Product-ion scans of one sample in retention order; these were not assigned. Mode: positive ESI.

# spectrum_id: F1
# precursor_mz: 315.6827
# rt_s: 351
#,MZ,intensity [%]
1,147.063,20
2,160.036,24
3,173.072,27
4,174.063,29
5,175.068,100
6,176.070,27
7,185.045,17
8,186.052,17
9,188.072,53
10,189.090,17
11,190.082,19
12,197.079,26
13,202.094,17
14,202.992,21
15,209.086,18
16,226.110,21
17,227.098,21
18,245.106,15
19,249.144,21
20,250.141,21
21,296.340,23
22,305.053,29
23,313.367,19

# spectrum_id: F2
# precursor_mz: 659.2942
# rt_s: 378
#,MZ,intensity [%]
1,91.057,6
2,163.107,6
3,168.003,6
4,270.185,8
5,274.181,6
6,313.934,8
7,371.306,9
8,378.067,6
9,413.294,6
10,462.465,7
11,480.386,7
12,495.266,6
13,566.484,7
14,584.280,7
15,637.291,6
16,659.293,100

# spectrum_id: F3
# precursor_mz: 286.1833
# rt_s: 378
#,MZ,intensity [%]
1,85.107,7
2,116.054,7
3,146.059,6
4,147.062,8
5,158.067,12
6,162.042,6
7,171.065,7
8,174.054,15
9,175.062,25
10,176.061,10
11,186.055,61
12,187.062,9
13,188.073,17
14,196.078,5
15,201.075,8
16,202.080,8
17,203.174,5
18,214.932,6
19,216.102,11
20,245.171,7
21,270.185,9
22,272.202,7
23,273.201,6
24,274.202,6
25,281.149,7
26,286.184,100

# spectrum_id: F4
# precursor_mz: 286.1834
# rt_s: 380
#,MZ,intensity [%]
1,116.061,10
2,130.069,8
3,146.067,25
4,147.067,29
5,159.062,10
6,162.026,10
7,172.088,9
8,175.061,83
9,176.064,28
10,184.075,23
11,186.055,90
12,187.056,40
13,188.072,29
14,189.081,20
15,200.106,11
16,202.089,13
17,203.083,11
18,212.101,9
19,214.083,11
20,242.161,14
21,245.172,9
22,258.184,7
23,270.091,9
24,272.202,19
25,286.185,100

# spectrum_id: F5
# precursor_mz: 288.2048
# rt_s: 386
#,MZ,intensity [%]
1,103.051,7
2,118.074,6
3,146.065,15
4,147.063,8
5,156.078,7
6,159.078,14
7,162.054,10
8,172.076,7
9,173.080,6
10,174.130,10
11,175.064,70
12,176.061,8
13,185.089,7
14,186.054,87
15,187.058,5
16,188.072,29
17,189.092,6
18,200.070,12
19,201.054,9
20,202.076,5
21,228.099,6
22,231.150,5
23,244.149,5
24,270.196,5
25,272.196,13
26,273.201,6
27,286.178,100

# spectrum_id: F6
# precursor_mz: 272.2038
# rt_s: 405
#,MZ,intensity [%]
1,158.059,5
2,159.070,29
3,161.126,7
4,170.058,6
5,172.070,15
6,175.056,9
7,184.076,41
8,185.081,27
9,189.072,7
10,202.103,6
11,207.163,5
12,214.120,6
13,259.111,6
14,270.178,32
15,272.203,100

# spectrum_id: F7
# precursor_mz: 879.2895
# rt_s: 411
#,MZ,intensity [%]
1,116.054,8
2,128.146,3
3,172.114,27
4,286.034,7
5,288.026,2
6,471.105,100
7,472.108,22
8,473.103,51
9,474.103,9

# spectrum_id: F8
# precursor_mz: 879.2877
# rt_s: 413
#,MZ,intensity [%]
1,116.054,21
2,172.115,26
3,284.021,2
4,286.035,5
5,286.186,4
6,287.037,2
7,288.198,2
8,298.223,3
9,341.153,3
10,385.228,2
11,395.175,2
12,397.162,2
13,469.657,2
14,470.781,3
15,471.106,100
16,472.107,22
17,473.101,59
18,474.114,7
19,475.109,3
20,497.383,2
21,636.102,2

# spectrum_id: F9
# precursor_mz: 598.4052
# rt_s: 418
#,MZ,intensity [%]
1,311.229,8
2,497.286,10
3,596.294,100
4,598.405,26

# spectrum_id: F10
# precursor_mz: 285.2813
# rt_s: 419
#,MZ,intensity [%]
1,89.055,7
2,95.085,7
3,103.070,7
4,146.060,12
5,147.093,4
6,159.068,11
7,172.067,7
8,174.058,5
9,175.059,47
10,176.071,5
11,184.064,9
12,186.056,100
13,187.062,13
14,188.072,20
15,198.082,5
16,200.069,15
17,201.080,8
18,202.091,10
19,240.142,5
20,241.240,5
21,244.119,5

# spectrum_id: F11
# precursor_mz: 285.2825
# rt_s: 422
#,MZ,intensity [%]
1,91.051,10
2,146.021,10
3,147.063,11
4,158.059,11
5,159.061,15
6,170.100,11
7,174.060,17
8,175.059,27
9,176.067,15
10,180.136,14
11,184.075,7
12,186.057,100
13,187.061,69
14,188.073,26
15,198.100,10
16,200.066,11
17,201.066,19
18,202.093,8
19,214.083,8
20,228.108,11
21,240.231,9
22,244.172,10
23,268.084,10

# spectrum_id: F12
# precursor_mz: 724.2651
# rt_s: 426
#,MZ,intensity [%]
1,241.191,4
2,273.191,3
3,279.123,3
4,288.183,3
5,331.049,3
6,333.033,11
7,349.092,2
8,359.049,5
9,361.045,3
10,367.060,4
11,399.073,4
12,415.115,6
13,416.116,3
14,417.104,5
15,433.119,4
16,493.148,4
17,549.226,3
18,606.286,3
19,627.165,4
20,651.195,2
21,667.207,12
22,668.204,6
23,669.213,5
24,683.235,100
25,684.243,31
26,685.233,38
27,686.237,13
28,721.380,3

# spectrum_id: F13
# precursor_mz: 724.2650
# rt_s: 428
#,MZ,intensity [%]
1,241.193,3
2,260.164,3
3,279.127,3
4,330.291,4
5,333.029,3
6,359.047,6
7,360.044,5
8,361.053,4
9,367.076,4
10,390.991,4
11,397.089,3
12,399.069,4
13,415.100,5
14,417.091,3
15,433.123,3
16,451.117,4
17,481.043,4
18,493.155,4
19,612.152,3
20,627.179,5
21,667.195,12
22,668.227,3
23,669.201,5
24,683.232,100
25,684.238,26
26,685.227,31
27,686.236,8
28,706.512,4

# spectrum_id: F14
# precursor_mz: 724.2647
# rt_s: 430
#,MZ,intensity [%]
1,241.190,4
2,257.186,5
3,279.115,4
4,280.134,4
5,286.172,5
6,293.137,4
7,299.037,4
8,313.245,4
9,319.138,7
10,333.028,6
11,337.149,4
12,338.344,8
13,339.330,4
14,349.058,7
15,363.025,4
16,399.082,6
17,401.087,4
18,405.105,4
19,415.092,4
20,433.111,6
21,439.281,4
22,449.101,5
23,667.204,10
24,668.213,6
25,683.229,100
26,684.232,31
27,685.228,37
28,686.225,6

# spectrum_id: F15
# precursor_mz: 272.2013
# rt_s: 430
#,MZ,intensity [%]
1,144.040,10
2,148.084,8
3,158.051,10
4,159.068,52
5,160.072,19
6,169.086,8
7,172.078,51
8,173.080,8
9,174.879,5
10,175.060,17
11,176.069,7
12,184.076,32
13,185.081,32
14,186.052,18
15,187.081,7
16,188.066,6
17,198.091,6
18,201.071,6
19,203.028,6
20,252.161,6
21,270.184,71
22,272.199,100

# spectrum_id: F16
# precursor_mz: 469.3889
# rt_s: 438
#,MZ,intensity [%]
1,108.086,2
2,116.053,4
3,172.113,22
4,173.122,4
5,238.997,2
6,286.032,2
7,312.095,2
8,314.212,2
9,368.357,2
10,424.473,2
11,427.343,2
12,431.104,3
13,465.292,2
14,466.417,3
15,469.386,100

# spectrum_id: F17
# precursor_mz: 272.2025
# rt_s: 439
#,MZ,intensity [%]
1,132.046,4
2,145.090,3
3,158.059,4
4,159.065,30
5,161.134,5
6,168.082,7
7,172.076,22
8,173.075,4
9,183.056,5
10,184.075,15
11,185.078,12
12,186.086,5
13,187.062,4
14,189.081,4
15,225.085,3
16,270.183,17
17,272.202,100

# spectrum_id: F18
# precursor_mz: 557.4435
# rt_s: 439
#,MZ,intensity [%]
1,191.181,6
2,199.115,7
3,237.158,5
4,251.150,6
5,272.158,7
6,285.267,11
7,289.199,7
8,344.326,8
9,373.273,6
10,385.164,8
11,417.411,6
12,426.405,5
13,442.292,6
14,497.395,6
15,521.462,6
16,554.366,9
17,554.873,11
18,555.383,8
19,557.440,100

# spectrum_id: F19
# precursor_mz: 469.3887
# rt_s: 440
#,MZ,intensity [%]
1,116.049,16
2,128.142,4
3,133.096,4
4,172.118,18
5,173.105,7
6,191.190,4
7,254.250,4
8,256.063,3
9,258.040,3
10,262.219,4
11,268.094,5
12,286.047,4
13,297.255,3
14,311.308,4
15,313.211,4
16,338.180,6
17,385.277,4
18,400.181,3
19,426.326,5
20,445.300,5
21,447.307,3
22,466.237,3
23,467.394,4
24,469.388,100

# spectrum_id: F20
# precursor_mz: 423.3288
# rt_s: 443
#,MZ,intensity [%]
1,128.143,4
2,152.114,4
3,179.179,3
4,187.150,4
5,237.208,3
6,299.149,4
7,333.230,5
8,377.252,5
9,391.256,5
10,392.253,4
11,393.289,3
12,407.297,10
13,421.250,3
14,423.326,100

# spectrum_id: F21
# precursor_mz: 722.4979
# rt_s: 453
#,MZ,intensity [%]
1,304.318,6
2,327.090,6
3,382.953,6
4,383.138,23
5,384.132,4
6,439.201,32
7,440.212,5
8,495.259,52
9,496.270,17
10,497.297,3
11,497.780,5
12,551.328,55
13,552.321,17
14,578.516,6
15,607.385,39
16,608.386,18
17,609.403,2
18,663.446,14
19,664.456,12
20,665.464,3
21,685.436,100
22,686.445,12
23,720.489,6

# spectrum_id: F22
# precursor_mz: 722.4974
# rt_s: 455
#,MZ,intensity [%]
1,307.116,4
2,319.367,7
3,346.091,4
4,363.159,3
5,383.138,12
6,384.149,7
7,385.139,4
8,437.280,6
9,439.208,54
10,440.207,16
11,495.267,57
12,496.272,17
13,497.290,3
14,502.770,3
15,551.332,33
16,552.322,10
17,607.386,38
18,608.383,16
19,663.451,12
20,664.443,6
21,665.426,3
22,685.442,100
23,686.167,2
24,686.437,11
25,703.431,4

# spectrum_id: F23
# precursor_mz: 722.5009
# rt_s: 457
#,MZ,intensity [%]
1,307.094,3
2,327.093,4
3,363.147,3
4,383.144,11
5,402.135,4
6,439.202,43
7,440.201,12
8,441.213,4
9,495.266,38
10,496.265,11
11,546.024,5
12,551.322,32
13,552.323,17
14,553.338,4
15,559.150,3
16,607.388,25
17,608.397,12
18,609.391,9
19,609.569,4
20,663.450,15
21,664.464,5
22,665.432,3
23,683.992,4
24,685.440,100
25,685.669,3
26,686.234,2
27,686.436,11
28,703.453,3

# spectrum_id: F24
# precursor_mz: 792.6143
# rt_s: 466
#,MZ,intensity [%]
1,130.161,100
2,131.163,15
3,157.116,8
4,196.115,9
5,258.150,7
6,260.161,17
7,261.170,6
8,262.955,6
9,263.151,6
10,313.180,5
11,375.188,5
12,417.128,6
13,498.310,9
14,569.435,8
15,607.404,5
16,634.066,8

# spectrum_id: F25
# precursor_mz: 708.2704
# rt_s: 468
#,MZ,intensity [%]
1,226.953,4
2,299.030,22
3,315.064,4
4,317.047,6
5,319.031,4
6,331.059,4
7,333.070,12
8,335.063,4
9,383.083,14
10,385.091,6
11,401.110,5
12,415.117,6
13,417.114,4
14,433.115,6
15,435.117,5
16,445.036,5
17,446.058,4
18,461.084,5
19,463.067,4
20,651.212,12
21,652.221,6
22,667.240,100
23,668.249,41
24,669.240,57
25,670.244,10
26,671.228,9
27,685.247,16
28,708.261,5

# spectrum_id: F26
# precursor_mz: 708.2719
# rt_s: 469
#,MZ,intensity [%]
1,215.027,6
2,237.101,7
3,251.112,7
4,272.919,7
5,299.027,16
6,317.043,6
7,319.028,6
8,333.063,8
9,334.077,8
10,373.129,6
11,383.075,21
12,385.080,6
13,415.093,7
14,417.104,9
15,433.127,9
16,435.112,7
17,461.066,6
18,481.047,6
19,607.389,10
20,608.394,7
21,611.165,8
22,651.212,15
23,652.215,9
24,653.175,8
25,667.245,100
26,668.244,31
27,669.243,47
28,670.251,14

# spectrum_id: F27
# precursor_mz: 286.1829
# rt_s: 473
#,MZ,intensity [%]
1,146.058,18
2,147.069,13
3,155.070,9
4,156.079,10
5,159.064,11
6,160.078,8
7,175.070,31
8,176.080,7
9,184.077,8
10,186.055,87
11,187.064,28
12,188.074,22
13,189.074,12
14,198.089,24
15,202.087,28
16,212.075,15
17,213.125,8
18,240.232,7
19,270.178,13
20,284.313,6
21,286.186,100

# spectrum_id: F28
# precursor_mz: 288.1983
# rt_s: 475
#,MZ,intensity [%]
1,117.958,6
2,139.918,7
3,147.072,5
4,158.053,7
5,163.019,6
6,174.056,6
7,175.064,26
8,185.081,5
9,186.056,31
10,187.060,11
11,189.079,5
12,192.057,6
13,198.096,6
14,200.072,5
15,214.085,9
16,255.159,6
17,269.183,7
18,273.204,7
19,286.185,22
20,288.201,100

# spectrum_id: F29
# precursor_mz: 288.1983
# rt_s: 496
#,MZ,intensity [%]
1,118.068,9
2,147.069,4
3,158.068,4
4,159.071,4
5,162.044,5
6,163.010,4
7,174.064,4
8,175.061,28
9,176.071,7
10,186.058,29
11,188.073,6
12,189.069,9
13,198.101,8
14,199.090,7
15,201.082,6
16,204.103,6
17,212.112,5
18,218.179,6
19,230.107,5
20,267.054,5
21,286.181,36
22,288.200,100

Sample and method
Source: Pseudomonas aeruginosa
Acquired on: microTOF LC
Preparation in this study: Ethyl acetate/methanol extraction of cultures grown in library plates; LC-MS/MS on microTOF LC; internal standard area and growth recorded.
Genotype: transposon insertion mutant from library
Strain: PA14
Extract: ethyl acetate/methanol
Dataset: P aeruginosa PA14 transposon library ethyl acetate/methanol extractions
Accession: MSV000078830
